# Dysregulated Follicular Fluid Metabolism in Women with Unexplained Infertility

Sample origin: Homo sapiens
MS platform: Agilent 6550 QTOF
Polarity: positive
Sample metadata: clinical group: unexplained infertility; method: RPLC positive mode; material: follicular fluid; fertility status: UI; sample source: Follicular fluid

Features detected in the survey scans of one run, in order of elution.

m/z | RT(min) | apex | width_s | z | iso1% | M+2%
152.014 | 3.04 | 4.8e2 | 42 | - | - | -
139.015 | 3.04 | 4.6e2 | 32 | - | - | -
216.156 | 3.08 | 8.5e2 | 110 | - | - | -
207.098 | 3.08 | 8.0e2 | 27 | - | - | -
284.290 | 3.08 | 7.6e2 | 126 | - | - | -
192.926 | 3.08 | 7.3e2 | 74 | - | - | -
253.009 | 3.08 | 5.1e2 | 30 | - | - | -
155.038 | 3.12 | 9.1e2 | 72 | - | - | -
317.008 | 3.12 | 6.7e2 | 61 | - | - | -
161.072 | 3.12 | 5.9e2 | 41 | - | - | -
267.077 | 3.12 | 4.0e2 | 18 | - | - | -
165.029 | 3.18 | 8.7e3 | 75 | - | - | -
376.894 | 3.18 | 7.8e2 | 98 | - | - | -
197.028 | 3.18 | 7.7e2 | 51 | - | - | -
223.068 | 3.18 | 6.6e2 | 41 | - | - | -
114.964 | 3.18 | 3.8e2 | 23 | - | - | -
246.183 | 3.23 | 1.3e3 | 66 | - | - | -
124.117 | 3.23 | 9.9e2 | 94 | - | - | -
252.897 | 3.23 | 3.8e2 | 11 | - | - | -
127.121 | 3.26 | 1.3e3 | 20 | - | - | -
187.007 | 3.26 | 1.1e3 | 69 | - | - | -
139.053 | 3.26 | 8.4e2 | 25 | - | - | -
174.951 | 3.26 | 5.9e2 | 15 | - | - | -
248.803 | 3.26 | 5.3e2 | 74 | - | - | -
200.997 | 3.26 | 4.8e2 | 37 | - | - | -
184.983 | 3.26 | 3.6e2 | 35 | - | - | -
184.166 | 3.31 | 3.3e3 | 52 | - | - | -
128.949 | 3.31 | 8.2e2 | 78 | - | - | -
166.033 | 3.31 | 7.9e2 | 66 | - | - | -
113.022 | 3.31 | 6.8e2 | 61 | - | - | -
245.187 | 3.31 | 6.6e2 | 48 | - | - | -
250.800 | 3.31 | 6.5e2 | 79 | - | - | -
128.981 | 3.31 | 6.1e2 | 83 | - | - | -
439.324 | 3.31 | 6.0e2 | 36 | - | - | -
300.911 | 3.31 | 5.7e2 | 25 | - | - | -
128.105 | 3.37 | 2.4e3 | 66 | - | - | -
177.031 | 3.37 | 2.0e3 | 80 | - | - | -
136.963 | 3.37 | 5.7e2 | 53 | - | - | -
129.551 | 3.37 | 5.0e2 | 53 | - | - | -
140.053 | 3.43 | 1.7e3 | 189 | - | - | -
368.713 | 3.43 | 8.0e2 | 107 | - | - | -
198.093 | 3.43 | 7.2e2 | 36 | - | - | -
310.939 | 3.43 | 5.7e2 | 74 | - | - | -
424.673 | 3.43 | 5.2e2 | 56 | - | - | -
300.142 | 3.46 | 9.2e2 | 51 | - | - | -
308.757 | 3.46 | 8.9e2 | 147 | - | - | -
191.937 | 3.46 | 7.6e2 | 78 | - | - | -
164.925 | 3.46 | 7.0e2 | 40 | - | - | -
122.095 | 3.46 | 5.8e2 | 20 | - | - | -
186.146 | 3.50 | 3.3e3 | 86 | - | - | -
258.038 | 3.50 | 5.2e2 | 20 | - | - | -
295.158 | 3.50 | 4.8e2 | 19 | - | - | -
230.182 | 3.56 | 5.7e3 | 72 | 1 | 18 | -
141.054 | 3.56 | 1.6e3 | 72 | - | - | -
190.845 | 3.56 | 7.3e2 | 83 | - | - | -
133.041 | 3.56 | 6.0e2 | 35 | - | - | -
170.057 | 3.62 | 1.8e4 | 43 | 1 | 18 | -
117.055 | 3.62 | 1.4e4 | 66 | - | - | -
143.070 | 3.62 | 1.2e4 | 46 | - | - | -
115.052 | 3.62 | 1.0e4 | 71 | - | - | -
142.063 | 3.62 | 6.6e3 | 59 | - | - | -
160.073 | 3.62 | 3.8e3 | 48 | - | - | -
168.109 | 3.62 | 2.3e3 | 63 | - | - | -
140.068 | 3.70 | 8.3e2 | 28 | - | - | -
126.054 | 3.70 | 7.3e2 | 28 | - | - | -
306.760 | 3.70 | 6.4e2 | 83 | - | - | -
165.063 | 3.77 | 1.0e4 | 34 | - | - | -
144.042 | 3.77 | 9.8e2 | 57 | - | - | -
201.106 | 3.82 | 5.6e3 | 33 | - | - | -
223.043 | 3.82 | 3.1e3 | 39 | - | - | -
216.061 | 3.82 | 5.8e2 | 35 | - | - | -
112.074 | 3.89 | 1.2e4 | 51 | 1 | 9 | -
159.113 | 3.89 | 2.5e3 | 54 | - | - | -
200.069 | 3.89 | 1.6e3 | 28 | - | - | -
109.039 | 3.89 | 1.5e3 | 47 | - | - | -
243.110 | 3.89 | 9.4e2 | 53 | - | - | -
218.171 | 3.97 | 1.1e4 | 31 | 1 | 19 | -
376.227 | 3.97 | 4.4e3 | 27 | - | - | -
178.088 | 3.97 | 4.1e3 | 47 | - | - | -
316.184 | 3.97 | 2.2e3 | 51 | - | - | -
181.118 | 3.97 | 1.6e3 | 28 | - | - | -
281.134 | 3.97 | 1.6e3 | 31 | - | - | -
183.145 | 3.97 | 1.4e3 | 24 | - | - | -
336.232 | 3.97 | 1.4e3 | 15 | - | - | -
131.067 | 3.97 | 1.4e3 | 47 | - | - | -
184.104 | 3.97 | 1.3e3 | 33 | - | - | -
189.124 | 3.97 | 1.3e3 | 42 | - | - | -
265.103 | 3.97 | 8.7e2 | 31 | - | - | -
249.143 | 4.02 | 1.1e4 | 42 | 1 | 15 | -
215.085 | 4.02 | 9.0e3 | 31 | - | - | -
135.046 | 4.02 | 4.9e3 | 42 | - | - | -
309.234 | 4.02 | 4.4e3 | 42 | - | - | -
203.081 | 4.02 | 4.2e3 | 36 | - | - | -
172.094 | 4.02 | 3.5e3 | 31 | - | - | -
277.172 | 4.02 | 3.1e3 | 31 | - | - | -
372.196 | 4.02 | 2.8e3 | 46 | - | - | -
329.152 | 4.02 | 2.7e3 | 37 | - | - | -
352.228 | 4.02 | 2.4e3 | 38 | - | - | -
260.145 | 4.02 | 2.4e3 | 31 | - | - | -
185.114 | 4.02 | 2.1e3 | 61 | - | - | -
173.076 | 4.02 | 1.8e3 | 84 | - | - | -
295.118 | 4.02 | 1.4e3 | 23 | - | - | -
129.099 | 4.02 | 1.4e3 | 58 | - | - | -
191.078 | 4.02 | 1.3e3 | 45 | - | - | -
144.993 | 4.02 | 1.2e3 | 105 | - | - | -
321.128 | 4.02 | 9.8e2 | 23 | - | - | -
211.092 | 4.02 | 9.7e2 | 36 | - | - | -
245.125 | 4.11 | 8.1e3 | 31 | 1 | 27 | -
122.058 | 4.11 | 2.4e3 | 46 | - | - | -
200.159 | 4.11 | 1.9e3 | 36 | - | - | -
200.088 | 4.11 | 1.8e3 | 65 | - | - | -
203.117 | 4.11 | 1.1e3 | 23 | - | - | -
443.005 | 4.15 | 9.5e3 | 35 | 1 | 20 | 69
758.145 | 4.15 | 6.1e3 | 19 | - | - | -
694.224 | 4.15 | 4.6e3 | 19 | - | - | -
258.106 | 4.15 | 3.2e3 | 49 | - | - | -
383.932 | 4.15 | 2.8e3 | 35 | - | - | -
178.033 | 4.15 | 2.3e3 | 22 | - | - | -
287.265 | 4.15 | 2.3e3 | 24 | - | - | -
217.081 | 4.15 | 2.1e3 | 35 | - | - | -
434.128 | 4.15 | 1.9e3 | 31 | - | - | -
385.929 | 4.15 | 1.9e3 | 34 | - | - | -
166.120 | 4.15 | 1.9e3 | 58 | - | - | -
124.111 | 4.15 | 1.8e3 | 27 | - | - | -
364.221 | 4.15 | 1.7e3 | 27 | - | - | -
160.966 | 4.15 | 1.5e3 | 31 | - | - | -
225.059 | 4.15 | 1.5e3 | 38 | - | - | -
422.060 | 4.15 | 1.4e3 | 19 | - | - | -
414.130 | 4.15 | 1.3e3 | 31 | - | - | -
148.085 | 4.15 | 1.1e3 | 37 | - | - | -
123.042 | 4.22 | 1.8e4 | 23 | - | - | -
110.095 | 4.22 | 1.8e4 | 17 | - | - | -
281.050 | 4.22 | 1.6e4 | 23 | 1 | 14 | -
203.007 | 4.22 | 1.5e4 | 19 | 1 | 12 | -
231.038 | 4.22 | 1.3e4 | 19 | 1 | 13 | -
775.228 | 4.22 | 1.2e4 | 19 | 1 | 40 | -
149.057 | 4.22 | 9.8e3 | 26 | - | - | -
167.068 | 4.22 | 6.6e3 | 30 | - | - | -
450.105 | 4.22 | 6.5e3 | 26 | 1 | 28 | 41
487.694 | 4.22 | 6.3e3 | 19 | 2 | 58 | -
151.074 | 4.22 | 6.0e3 | 46 | - | - | -
693.223 | 4.22 | 5.7e3 | 19 | - | - | -
679.240 | 4.22 | 5.6e3 | 14 | - | - | -
695.221 | 4.22 | 4.4e3 | 19 | - | - | -
413.098 | 4.22 | 4.4e3 | 26 | - | - | -
152.105 | 4.22 | 3.9e3 | 35 | - | - | -
724.165 | 4.22 | 3.9e3 | 19 | - | - | -
356.096 | 4.22 | 3.5e3 | 23 | - | - | -
737.173 | 4.22 | 3.3e3 | 14 | - | - | -
137.044 | 4.22 | 3.2e3 | 37 | - | - | -
173.053 | 4.22 | 3.2e3 | 39 | - | - | -
673.224 | 4.22 | 3.1e3 | 14 | - | - | -
420.063 | 4.22 | 3.0e3 | 35 | - | - | -
355.057 | 4.22 | 3.0e3 | 23 | - | - | -
402.093 | 4.22 | 2.7e3 | 23 | - | - | -
133.000 | 4.22 | 2.5e3 | 30 | - | - | -
109.050 | 4.22 | 2.2e3 | 28 | - | - | -
751.263 | 4.22 | 2.1e3 | 19 | 1 | 52 | -
385.067 | 4.22 | 2.1e3 | 22 | - | - | -
392.064 | 4.22 | 2.0e3 | 22 | - | - | -
472.003 | 4.22 | 1.9e3 | 39 | - | - | -
150.055 | 4.22 | 1.8e3 | 27 | - | - | -
414.046 | 4.22 | 1.8e3 | 22 | - | - | -
478.020 | 4.22 | 1.7e3 | 26 | - | - | -
474.001 | 4.22 | 1.6e3 | 31 | - | - | -
456.096 | 4.22 | 1.4e3 | 31 | - | - | -
460.134 | 4.22 | 1.3e3 | 27 | - | - | -
249.213 | 4.22 | 1.3e3 | 14 | - | - | -
145.131 | 4.22 | 1.3e3 | 19 | - | - | -
194.076 | 4.22 | 1.2e3 | 47 | - | - | -
377.150 | 4.22 | 1.2e3 | 37 | - | - | -
402.206 | 4.29 | 1.5e4 | 22 | 1 | 22 | -
524.038 | 4.29 | 2.4e3 | 27 | - | - | -
175.014 | 4.29 | 2.4e3 | 66 | - | - | -
132.099 | 4.29 | 2.2e3 | 50 | - | - | -
526.036 | 4.29 | 2.1e3 | 27 | - | - | -
192.156 | 4.29 | 1.9e3 | 35 | - | - | -
202.107 | 4.29 | 1.5e3 | 46 | - | - | -
291.136 | 4.29 | 1.3e3 | 37 | - | - | -
235.130 | 4.29 | 1.3e3 | 34 | - | - | -
193.032 | 4.29 | 1.2e3 | 40 | - | - | -
241.102 | 4.29 | 1.0e3 | 48 | - | - | -
360.196 | 4.34 | 1.0e4 | 30 | - | - | -
199.128 | 4.34 | 7.4e3 | 26 | - | - | -
105.035 | 4.34 | 5.8e3 | 30 | - | - | -
172.130 | 4.34 | 4.6e3 | 42 | - | - | -
167.104 | 4.34 | 4.6e3 | 53 | - | - | -
313.158 | 4.34 | 4.0e3 | 42 | - | - | -
290.191 | 4.34 | 3.3e3 | 26 | - | - | -
182.124 | 4.34 | 2.5e3 | 25 | - | - | -
345.148 | 4.34 | 2.1e3 | 38 | - | - | -
267.118 | 4.34 | 2.0e3 | 64 | - | - | -
450.262 | 4.34 | 1.9e3 | 30 | - | - | -
287.050 | 4.34 | 1.9e3 | 83 | - | - | -
101.105 | 4.34 | 1.7e3 | 15 | - | - | -
202.104 | 4.34 | 1.6e3 | 26 | - | - | -
299.145 | 4.34 | 1.4e3 | 68 | - | - | -
275.105 | 4.34 | 1.4e3 | 42 | - | - | -
366.240 | 4.34 | 1.1e3 | 30 | - | - | -
187.106 | 4.34 | 9.2e2 | 50 | - | - | -
